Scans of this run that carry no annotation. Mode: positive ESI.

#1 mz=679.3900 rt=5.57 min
strong (>30%): 367.156 349.146 271.062 259.063 245.047
medium (5-30%): 368.160 350.151 267.066 261.041 253.052 215.037 184.073
weak (<5%): 385.166 348.148 285.077 283.063 241.051 229.052 99.080 90.947 72.937

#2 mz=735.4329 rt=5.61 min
strong (>30%): 369.195 351.184 269.106
medium (5-30%): 370.201 367.180 349.170 333.174 287.116 285.100 267.090 255.090 251.095 237.080 229.074 86.096
weak (<5%): 533.298 515.849 372.016 352.189 273.102 213.080 184.074 170.983 70.065

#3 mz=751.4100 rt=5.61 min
strong (>30%): 366.146 365.141 283.062 265.052 245.047
medium (5-30%): 744.452 383.150 367.157 349.144 347.131 339.089 301.074 293.209 271.062 241.054 215.037 184.074 125.043 102.948 86.097 55.935

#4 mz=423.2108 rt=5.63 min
strong (>30%): 184.073 157.125 86.096
medium (5-30%): 238.885 234.766

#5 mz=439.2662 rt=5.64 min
strong (>30%): 439.266
medium (5-30%): 383.152 366.146 365.141 347.129
weak (<5%): 271.304 267.068 184.073 174.914 117.143 72.937 55.935

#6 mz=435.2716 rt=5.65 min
strong (>30%): 435.272
weak (<5%): 237.074 221.762 184.074 85.028 81.070 67.055

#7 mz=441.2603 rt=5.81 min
strong (>30%): 441.262
medium (5-30%): 184.073 162.197 85.028
weak (<5%): 79.943

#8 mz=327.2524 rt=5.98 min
strong (>30%): 327.257 127.112 109.101 97.101 95.085 83.086 81.070 69.070 67.055 57.070 55.055
medium (5-30%): 271.227 217.195 161.132 151.112 135.117 133.101 123.117 121.101 119.086 113.096 111.117 107.086 105.070 93.070 91.054 85.101 57.034

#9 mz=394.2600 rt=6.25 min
strong (>30%): 394.264
weak (<5%): 350.411 327.283 290.002 140.110 62.907

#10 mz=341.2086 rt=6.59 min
strong (>30%): 341.209
medium (5-30%): 201.074 188.928 184.073 121.995 85.091 85.029 83.086 81.070 78.878 71.086 69.070 67.055 57.070 55.055

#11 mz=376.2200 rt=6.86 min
strong (>30%): 371.210 353.200 335.190
medium (5-30%): 354.204

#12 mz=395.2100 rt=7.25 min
strong (>30%): 377.200 84.960
weak (<5%): 378.203 371.187 102.970

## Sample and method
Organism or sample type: Mus musculus
Instrument: Q Exactive
Sample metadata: method: C18 reverse phase, positive ESI, Q Exactive; extract: methanol-water (1:1); material: kidney; sex: female
Study: ABX 3D Mouse Plates 17-21
Repository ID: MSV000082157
